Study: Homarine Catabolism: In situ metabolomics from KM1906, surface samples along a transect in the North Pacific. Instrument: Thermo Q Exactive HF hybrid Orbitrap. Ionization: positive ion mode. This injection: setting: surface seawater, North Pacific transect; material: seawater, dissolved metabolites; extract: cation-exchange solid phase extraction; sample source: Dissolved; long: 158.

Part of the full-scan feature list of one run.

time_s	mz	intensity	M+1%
1109	210.197	1.5e4	-
1109	143.011	1.5e4	-
1112	171.102	1.7e4	-
1113	173.081	1.6e4	-
1113	279.903	1.6e4	-
1113	266.915	1.5e4	-
1113	214.984	1.5e4	-
1114	335.979	1.7e4	-
1116	404.859	1.7e4	-
1117	175.119	3.2e4	-
1117	300.928	1.7e4	-
1117	289.249	1.6e4	-
1117	384.403	1.5e4	-
1118	536.166	2.6e4	-
1118	207.018	1.9e4	-
1118	227.270	1.8e4	-
1119	380.900	2.4e4	-
1119	416.374	1.7e4	-
1119	143.011	1.6e4	-
1119	112.087	1.5e4	-
1119	210.930	1.5e4	-
1120	124.051	3.0e4	-
1120	479.864	2.3e4	-
1120	141.091	2.2e4	-
1120	198.950	1.7e4	-
1120	411.057	1.7e4	-
1120	496.872	1.7e4	-
1120	183.102	1.5e4	-
1121	218.937	6.6e4	-
1121	94.046	1.9e4	-
1121	135.067	1.7e4	-
1121	299.943	1.6e4	-
1121	130.958	1.5e4	-
1122	103.087	2.1e4	-
1122	273.960	1.8e4	-
1123	362.929	1.8e4	-
1123	316.189	1.8e4	-
1123	236.898	1.6e4	-
1123	208.128	1.6e4	-
1124	178.986	2.7e4	-
1124	172.133	1.6e4	-
1126	111.081	1.6e4	-
1127	86.097	1.7e4	-
1127	274.994	1.6e4	-
1127	229.199	1.5e4	-
1128	123.117	2.8e4	-
1128	171.102	1.7e4	-
1129	185.117	2.1e4	-
1129	482.837	2.0e4	-
1129	101.060	1.8e4	-
1129	318.900	1.7e4	-
1129	166.050	1.6e4	-
1129	380.859	1.5e4	-
1130	107.967	1.9e4	-
1130	202.144	1.6e4	-
1130	184.889	1.5e4	-
1131	338.870	1.7e4	-
1131	453.881	1.5e4	-
1132	401.888	4.9e4	-
1132	318.939	3.5e4	-
1132	97.065	2.3e4	-
1132	313.984	2.3e4	-
1132	398.914	2.1e4	-
1132	87.067	2.0e4	-
1132	303.903	1.8e4	-
1132	265.177	1.5e4	-
1133	136.950	6.4e4	-
1133	340.883	1.7e4	-
1133	261.121	1.6e4	-
1133	71.050	1.5e4	-
1134	156.991	2.2e4	-
1134	214.255	1.5e4	-
1136	88.022	1.5e4	-
1136	170.118	1.5e4	-
1138	124.041	3.1e4	-
1138	165.068	1.8e4	-
1138	209.154	1.6e4	-
1139	380.900	1.7e4	-
1140	97.051	2.3e4	-
1140	128.144	2.0e4	-
1140	213.278	1.9e4	-
1140	294.973	1.8e4	-
1140	111.040	1.7e4	-
1140	335.945	1.7e4	-
1141	96.056	4.6e4	-
1141	159.023	2.4e4	-
1141	156.077	1.8e4	-
1141	137.057	1.7e4	-
1141	110.060	1.7e4	-
1141	119.062	1.5e4	-
1142	70.041	1.9e4	-
1142	164.971	1.5e4	-
1142	182.027	1.5e4	-
1142	99.075	1.5e4	-
1143	120.056	3.4e4	-
1143	318.900	1.9e4	-
1144	200.968	2.2e4	-
1144	101.035	1.7e4	-
1144	227.266	1.7e4	-
1144	473.898	1.5e4	-
1146	75.094	1.8e4	-
1146	251.985	1.7e4	-
1147	214.984	1.8e4	-
1148	77.039	5.3e4	-
1148	151.097	1.9e4	-
1150	128.082	1.5e4	-
1151	234.077	6.8e4	-
1151	212.165	1.7e4	-
1151	302.882	1.7e4	-
1152	124.051	2.9e4	-
1152	108.081	1.7e4	-
1152	140.107	1.6e4	-
1152	506.853	1.5e4	-
1153	275.928	3.0e4	-
1153	316.189	1.8e4	-
1153	362.929	1.6e4	-
1153	157.086	1.5e4	-
1153	411.057	1.5e4	-
1154	193.002	2.1e4	-
1154	227.269	1.9e4	-
1154	195.975	1.7e4	-
1154	453.881	1.5e4	-
1154	168.123	1.5e4	-
1155	398.914	1.8e4	-
1155	84.045	1.5e4	-
1155	211.170	1.5e4	-
1156	73.077	1.6e4	-
1158	299.943	1.5e4	-
1160	340.268	2.0e4	-
1160	176.962	1.5e4	-
1162	141.051	6.6e4	-
1162	462.147	1.6e4	-
1163	124.041	3.2e4	-
1163	178.903	1.7e4	-
1163	113.060	1.5e4	-
1163	172.116	1.5e4	-
1164	186.149	1.5e4	-
1165	188.128	2.0e4	-
1165	552.872	1.5e4	-
1165	356.280	1.5e4	-
1167	100.040	1.6e4	-
1168	163.033	1.9e4	-
1169	340.883	1.8e4	-
1169	164.971	1.8e4	-
1169	198.950	1.8e4	-
1169	304.176	1.8e4	-
1169	130.958	1.7e4	-
1169	318.900	1.6e4	-
1169	143.011	1.5e4	-
1171	124.051	2.4e4	-
1171	179.064	1.7e4	-
1172	274.944	1.5e4	-
1172	233.122	1.5e4	-
1173	221.017	1.6e4	-
1173	127.087	1.5e4	-
1174	157.029	4.2e4	-
1174	227.267	1.7e4	-
1174	93.045	1.6e4	-
1175	67.042	1.9e4	-
1176	141.051	6.3e4	-
1176	124.051	3.0e4	-
1176	261.121	1.5e4	-
1177	206.140	1.7e4	-
1179	216.160	1.6e4	-
1179	157.123	1.5e4	-
1179	362.929	1.5e4	-
1180	212.212	1.5e4	-
1184	120.056	5.9e4	-
1184	159.023	4.4e4	-
1184	70.041	3.4e4	-
1184	107.061	3.4e4	-
1184	86.097	2.6e4	-
1184	136.062	2.4e4	-
1184	333.056	2.2e4	-
1184	108.045	2.2e4	-
1184	105.070	1.7e4	-
1185	96.045	6.7e4	-
1185	97.040	6.5e4	-
1185	96.056	6.0e4	-
1185	85.052	5.7e4	-
1185	199.054	3.0e4	-
1185	113.046	2.9e4	-
1185	97.051	2.5e4	-
1185	294.973	2.2e4	-
1185	73.040	2.0e4	-
1185	144.081	2.0e4	-
1185	447.926	1.7e4	-
1185	120.081	1.6e4	-
1185	229.200	1.6e4	-
1185	127.062	1.5e4	-
1186	227.266	1.9e4	-
1187	233.123	1.6e4	-
1187	134.097	1.5e4	-
1188	77.039	5.5e4	-
1188	69.045	3.8e4	-
1188	142.997	2.8e4	-
1188	143.107	2.0e4	-
1188	101.060	1.8e4	-
1188	98.061	1.6e4	-
1188	375.117	1.5e4	-
